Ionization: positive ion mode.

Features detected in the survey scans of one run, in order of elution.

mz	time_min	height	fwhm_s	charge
561.488	15.09	5.7e1	13	-
621.588	15.09	5.0e1	6	-
660.622	15.09	4.1e1	5	-
100.957	15.09	3.5e1	8	-
647.616	15.09	3.4e1	3	-
512.402	15.10	9.4e1	24	-
533.460	15.10	8.1e1	7	-
450.389	15.10	6.5e1	3	-
544.463	15.10	6.3e1	4	-
428.404	15.10	4.2e1	7	-
114.013	15.10	3.4e1	16	-
452.401	15.11	1.1e2	18	-
615.482	15.11	5.7e1	4	-
624.625	15.11	4.7e1	6	-
662.631	15.11	4.7e1	7	-
656.578	15.11	4.4e1	4	-
426.395	15.11	4.0e1	4	-
484.381	15.12	1.2e2	4	-
542.435	15.12	9.0e1	13	-
501.402	15.12	6.4e1	6	-
425.365	15.12	5.9e1	4	-
408.350	15.12	5.4e1	5	-
397.330	15.12	5.1e1	10	-
596.605	15.12	4.5e1	5	-
677.170	15.12	4.3e1	4	-
596.501	15.12	3.6e1	4	-
557.448	15.13	6.9e1	6	-
488.401	15.13	5.3e1	10	-
730.557	15.13	3.5e1	4	-
440.358	15.14	1.3e2	7	-
572.439	15.14	9.7e1	6	-
549.492	15.14	9.1e1	3	-
590.543	15.14	8.1e1	13	-
523.484	15.14	7.4e1	6	-
484.476	15.14	6.9e1	4	-
459.340	15.14	6.4e1	9	-
659.511	15.14	5.9e1	7	-
599.482	15.14	5.8e1	7	-
551.517	15.14	5.7e1	8	-
568.568	15.14	5.5e1	14	-
412.365	15.14	4.3e1	6	-
415.300	15.14	4.0e1	5	-
534.480	15.14	9.5e1	3	-
144.979	15.14	8.4e1	3	-
462.386	15.14	6.5e1	6	-
588.519	15.14	5.9e1	3	-
455.428	15.14	4.4e1	4	-
156.988	15.14	4.2e1	27	-
702.532	15.15	7.9e1	10	-
516.430	15.15	7.6e1	12	-
145.953	15.15	5.6e1	18	-
153.949	15.15	5.4e1	40	-
619.584	15.15	4.7e1	3	-
556.452	15.16	8.8e1	3	-
571.471	15.16	8.3e1	8	-
435.355	15.16	7.9e1	19	-
401.278	15.16	7.3e1	4	-
575.522	15.16	4.3e1	4	-
610.610	15.16	4.3e1	6	-
394.340	15.16	3.9e1	5	-
563.508	15.17	7.4e1	13	-
456.445	15.17	5.8e1	5	-
448.370	15.17	5.4e1	6	-
151.949	15.17	5.1e1	14	-
256.909	15.17	4.4e1	16	-
273.160	15.17	3.9e1	13	-
190.975	15.17	3.4e1	10	-
482.451	15.18	1.4e2	4	-
487.368	15.18	9.3e1	6	-
505.442	15.18	8.9e1	5	-
446.344	15.18	5.8e1	13	-
174.961	15.18	5.8e1	4	-
436.373	15.18	5.6e1	5	-
511.369	15.18	5.2e1	4	-
621.590	15.18	4.9e1	4	-
624.636	15.18	4.7e1	4	-
431.330	15.18	4.4e1	5	-
460.362	15.18	4.3e1	11	-
804.596	15.18	3.8e1	6	-
291.251	15.18	3.8e1	9	-
485.375	15.19	8.8e1	6	-
401.282	15.19	8.6e1	9	-
335.268	15.19	8.5e1	12	-
574.516	15.19	7.4e1	4	-
450.388	15.19	6.1e1	4	-
636.617	15.19	5.7e1	11	-
408.354	15.19	5.6e1	5	-
622.620	15.19	5.3e1	4	-
569.461	15.19	4.9e1	3	-
313.239	15.19	3.8e1	4	-
105.959	15.19	3.4e1	10	-
614.491	15.20	1.3e2	7	-
552.524	15.20	1.1e2	7	-
493.440	15.20	9.8e1	22	-
490.421	15.20	8.5e1	7	-
537.491	15.20	7.4e1	7	-
437.361	15.20	6.6e1	12	-
632.577	15.20	6.5e1	11	-
716.541	15.20	6.5e1	10	-
760.566	15.20	4.9e1	8	-
619.429	15.20	3.9e1	5	-
415.293	15.20	3.8e1	6	-
410.343	15.20	1.0e2	12	-
423.352	15.20	9.3e1	7	-
477.404	15.20	9.1e1	12	-
439.380	15.20	6.6e1	8	-
474.383	15.20	4.9e1	4	-
395.327	15.20	4.1e1	6	-
139.924	15.20	3.8e1	23	-
528.533	15.20	3.2e1	5	-
243.881	15.21	1.3e2	45	-
566.548	15.21	1.2e2	18	-
113.014	15.21	1.1e2	44	-
186.978	15.21	1.1e2	49	-
100.010	15.21	7.7e1	42	-
499.393	15.21	7.2e1	5	-
616.473	15.21	6.9e1	4	-
586.529	15.21	5.2e1	4	-
591.546	15.21	4.8e1	5	-
408.345	15.21	4.7e1	8	-
644.591	15.21	4.4e1	4	-
674.647	15.21	4.3e1	10	-
282.215	15.21	3.8e1	6	-
678.254	15.21	3.2e1	4	-
223.985	15.22	8.9e1	55	-
470.456	15.22	8.9e1	11	1
433.336	15.22	8.6e1	6	-
622.604	15.22	8.3e1	6	-
634.607	15.22	7.6e1	16	-
501.394	15.22	7.4e1	4	-
559.490	15.22	6.7e1	6	-
245.877	15.22	6.4e1	3	-
494.802	15.22	5.6e1	18	-
589.527	15.22	5.6e1	5	-
101.506	15.22	5.1e1	35	-
603.552	15.22	4.9e1	3	-
391.283	15.22	4.7e1	4	-
286.898	15.22	4.7e1	7	-
553.426	15.22	4.6e1	6	-
458.356	15.22	4.1e1	4	-
497.380	15.22	3.9e1	5	-
313.244	15.22	3.7e1	4	-
662.649	15.22	3.7e1	4	-
176.957	15.22	3.3e1	6	-
480.439	15.23	1.5e2	20	-
564.534	15.23	1.1e2	6	1
410.346	15.23	9.0e1	4	-
545.464	15.23	8.1e1	7	-
558.487	15.23	8.1e1	5	-
512.499	15.23	8.0e1	9	-
449.374	15.23	7.5e1	4	-
145.954	15.23	6.6e1	41	-
149.023	15.23	5.9e1	15	-
381.201	15.23	5.8e1	5	-
611.513	15.23	5.4e1	4	-
420.340	15.23	4.8e1	8	-
804.575	15.23	3.5e1	4	-
424.360	15.24	8.4e1	8	-
526.520	15.24	7.1e1	4	-
482.384	15.24	6.7e1	4	-
577.527	15.24	6.7e1	5	-
422.352	15.24	6.1e1	8	-
583.477	15.24	5.5e1	3	-
640.558	15.24	5.1e1	7	-
609.599	15.24	4.1e1	4	-
574.507	15.25	9.2e1	5	-
628.488	15.25	6.3e1	4	-
660.620	15.25	5.6e1	7	-
633.602	15.25	4.2e1	9	-
529.435	15.25	1.6e2	7	-
470.461	15.25	9.6e1	9	-
542.435	15.25	8.9e1	3	-
512.404	15.25	8.4e1	5	-
606.580	15.25	8.4e1	3	-
515.414	15.25	7.1e1	8	-
397.343	15.25	5.1e1	4	-
751.508	15.25	3.5e1	3	-
570.458	15.26	1.4e2	14	-
483.459	15.26	7.8e1	9	-
612.521	15.26	7.1e1	5	-
407.331	15.26	6.0e1	4	-
450.394	15.26	5.9e1	4	-
393.312	15.26	3.8e1	6	-
117.961	15.26	3.7e1	19	-
531.444	15.27	1.1e2	12	-
571.461	15.27	9.9e1	12	-
456.438	15.27	7.4e1	10	-
407.323	15.27	6.3e1	6	-
790.590	15.27	5.7e1	8	-
527.531	15.27	4.2e1	10	-
291.246	15.27	3.7e1	6	-
141.982	15.28	1.5e2	40	-
423.345	15.28	1.0e2	14	-
585.477	15.28	8.9e1	6	-
584.467	15.28	8.8e1	11	-
396.325	15.28	8.2e1	6	-
580.564	15.28	8.2e1	6	-
115.964	15.28	7.4e1	48	-
484.480	15.28	7.1e1	8	1
716.536	15.28	5.7e1	7	-
603.537	15.28	5.2e1	4	-
474.393	15.28	5.1e1	6	-
313.238	15.28	4.5e1	8	-
339.269	15.28	4.3e1	3	-
542.557	15.28	4.0e1	5	-
465.401	15.29	9.8e1	12	-
498.491	15.29	9.4e1	16	-
544.466	15.29	8.7e1	4	-
540.428	15.29	8.0e1	11	-
469.437	15.29	7.9e1	5	-
459.349	15.29	7.7e1	10	-
672.515	15.29	6.7e1	14	-
790.568	15.29	5.0e1	8	-
420.334	15.29	4.3e1	5	-
475.396	15.30	1.5e2	31	-
182.959	15.30	1.3e2	86	-
530.453	15.30	1.2e2	45	-
573.474	15.30	9.4e1	5	-
604.562	15.30	9.1e1	24	-
539.522	15.30	6.8e1	5	-
383.213	15.30	6.0e1	8	-
471.349	15.30	5.4e1	10	-
111.277	15.30	4.6e1	23	-
432.340	15.30	3.6e1	6	-
514.526	15.30	3.2e1	9	-
140.993	15.31	1.3e2	58	-
535.486	15.31	1.1e2	2	-
592.555	15.31	1.0e2	14	-
582.572	15.31	8.7e1	14	-
575.514	15.31	8.2e1	14	-
512.506	15.31	8.0e1	4	-
516.439	15.31	7.5e1	4	-
593.565	15.31	6.2e1	3	-
646.602	15.31	6.1e1	10	-
101.008	15.31	5.4e1	28	-
669.282	15.31	5.3e1	6	-
621.591	15.31	5.0e1	6	-
704.696	15.31	3.5e1	2	-
365.278	15.31	3.3e1	11	-
336.290	15.31	3.3e1	4	-
522.491	15.31	1.5e2	5	-
492.440	15.31	1.3e2	56	-
560.491	15.31	1.1e2	5	-
284.905	15.31	1.0e2	17	-
449.369	15.31	8.6e1	5	-
598.495	15.31	8.6e1	7	-
357.253	15.31	5.6e1	19	-
349.261	15.31	5.0e1	5	-
434.354	15.31	4.9e1	7	-
460.370	15.31	4.3e1	4	-
663.456	15.31	4.0e1	5	-
156.991	15.31	3.9e1	28	-
500.401	15.31	3.9e1	4	-
337.247	15.31	3.6e1	4	-
760.552	15.31	3.3e1	5	-
410.340	15.32	1.1e2	10	-
557.457	15.32	9.7e1	12	-
540.440	15.32	8.7e1	17	-
542.436	15.32	8.6e1	3	-
396.329	15.32	7.5e1	10	-
707.473	15.32	3.6e1	5	-
176.955	15.32	3.5e1	4	-
614.484	15.33	1.4e2	8	-
478.423	15.33	1.0e2	51	-
461.373	15.33	9.6e1	13	-
547.481	15.33	9.5e1	10	-
568.559	15.33	9.1e1	5	-
622.608	15.33	8.3e1	5	-
335.274	15.33	7.0e1	9	-
636.632	15.33	6.6e1	5	-
589.531	15.33	6.4e1	12	-
554.434	15.33	6.3e1	2	-
165.988	15.33	5.7e1	38	-
703.529	15.33	5.3e1	21	-
286.903	15.33	4.9e1	9	-
569.573	15.33	4.4e1	5	-
663.623	15.33	4.1e1	3	-
412.369	15.33	3.9e1	10	-
112.516	15.34	1.2e2	43	-
576.522	15.34	1.1e2	5	-
433.342	15.34	9.2e1	9	-
453.402	15.34	9.2e1	8	-
464.406	15.34	8.6e1	40	-
545.466	15.34	8.2e1	4	-
596.592	15.34	7.7e1	7	-
540.537	15.34	7.6e1	15	-
644.594	15.34	4.8e1	6	-
438.377	15.35	9.7e1	6	-
620.596	15.35	7.8e1	9	-
519.452	15.36	1.1e2	27	-
602.538	15.36	9.5e1	6	-
448.361	15.36	6.8e1	10	-
457.342	15.36	6.0e1	4	-
480.441	15.36	1.2e2	3	-
503.415	15.36	1.0e2	27	-
559.479	15.36	9.3e1	13	-
371.093	15.36	9.3e1	7	-
149.950	15.36	7.8e1	12	-
379.296	15.36	7.0e1	15	-
488.398	15.36	6.5e1	8	-
455.413	15.36	5.8e1	5	-
499.494	15.36	4.9e1	4	-
372.095	15.36	4.8e1	5	-
354.282	15.36	4.6e1	9	-
420.345	15.36	4.4e1	5	-
256.258	15.36	3.6e1	15	-
717.558	15.36	3.6e1	5	-
472.472	15.36	3.5e1	7	-
599.495	15.37	8.7e1	14	-
245.875	15.37	6.4e1	8	-
429.310	15.37	6.0e1	9	-
617.454	15.37	5.1e1	7	-
371.274	15.37	5.1e1	4	-
426.379	15.37	4.5e1	4	-
413.375	15.37	3.3e1	7	-
143.959	15.38	1.7e2	54	-
523.487	15.38	1.4e2	11	-
531.450	15.38	1.2e2	4	-
586.486	15.38	1.2e2	4	-
419.331	15.38	1.1e2	23	-
584.482	15.38	1.0e2	9	-
511.485	15.38	1.0e2	20	-
558.481	15.38	9.9e1	11	-
479.421	15.38	9.2e1	8	-
401.277	15.38	9.0e1	7	-
648.614	15.38	8.9e1	6	-
615.498	15.38	8.4e1	4	-
427.377	15.38	5.5e1	9	-
442.425	15.38	4.8e1	2	-
568.181	15.38	4.1e1	6	-
575.401	15.38	3.8e1	5	-
527.521	15.38	3.5e1	7	-
114.015	15.38	3.4e1	26	-
454.388	15.39	1.7e2	5	-
440.360	15.39	1.5e2	14	-
550.515	15.39	1.4e2	15	-
445.326	15.39	1.4e2	7	-
560.500	15.39	1.2e2	7	-
452.396	15.39	1.2e2	13	-
537.499	15.39	1.0e2	6	-
476.403	15.39	1.0e2	33	-
463.387	15.39	9.7e1	5	-
620.590	15.39	9.4e1	11	-
409.346	15.39	8.0e1	5	-
591.538	15.39	6.4e1	8	-
431.322	15.39	6.2e1	12	-
408.351	15.39	5.8e1	8	-
474.382	15.39	5.4e1	4	-
394.340	15.39	4.9e1	9	-
631.565	15.39	4.5e1	4	-
471.460	15.39	3.7e1	4	-
744.549	15.39	3.7e1	5	-
217.099	15.39	3.5e1	9	-
651.648	15.39	3.5e1	5	-
672.635	15.39	3.4e1	9	-
636.612	15.40	7.9e1	8	-
516.431	15.40	7.8e1	5	-
513.401	15.40	7.7e1	5	-
567.547	15.40	6.4e1	7	-
351.265	15.40	5.6e1	6	-
366.314	15.40	5.5e1	4	-
485.475	15.40	4.0e1	4	-
525.507	15.41	8.2e1	6	-
616.453	15.41	6.9e1	8	-
408.344	15.41	6.2e1	4	-
662.638	15.41	5.8e1	4	-
539.415	15.41	4.9e1	10	-
270.272	15.41	3.7e1	7	-
618.571	15.42	9.6e1	9	-
581.476	15.42	8.7e1	6	-
622.602	15.42	8.5e1	6	-
436.363	15.42	7.7e1	16	-
429.313	15.42	5.9e1	5	-
621.595	15.42	5.9e1	3	-
394.333	15.42	5.0e1	4	-
703.526	15.42	4.7e1	6	-
647.611	15.42	4.5e1	8	-
714.583	15.42	3.9e1	4	-
552.533	15.42	1.4e2	3	1
542.427	15.42	1.1e2	3	-
517.437	15.42	1.1e2	6	-
512.501	15.42	1.0e2	9	-
501.393	15.42	9.4e1	8	-
411.352	15.42	8.1e1	21	-
425.361	15.42	7.2e1	17	-
649.607	15.42	6.1e1	3	-
453.772	15.42	5.7e1	29	-
395.324	15.42	4.8e1	7	-
661.630	15.42	3.5e1	10	-
153.952	15.42	3.3e1	6	-
583.584	15.42	3.3e1	6	-
494.457	15.43	1.7e2	40	-
544.465	15.43	1.0e2	8	-
702.535	15.43	9.8e1	10	-
632.595	15.43	8.8e1	11	-
565.533	15.43	8.7e1	7	-
555.449	15.43	8.3e1	6	-
502.413	15.43	7.9e1	11	-
603.533	15.43	7.1e1	5	-
455.423	15.43	4.7e1	5	-
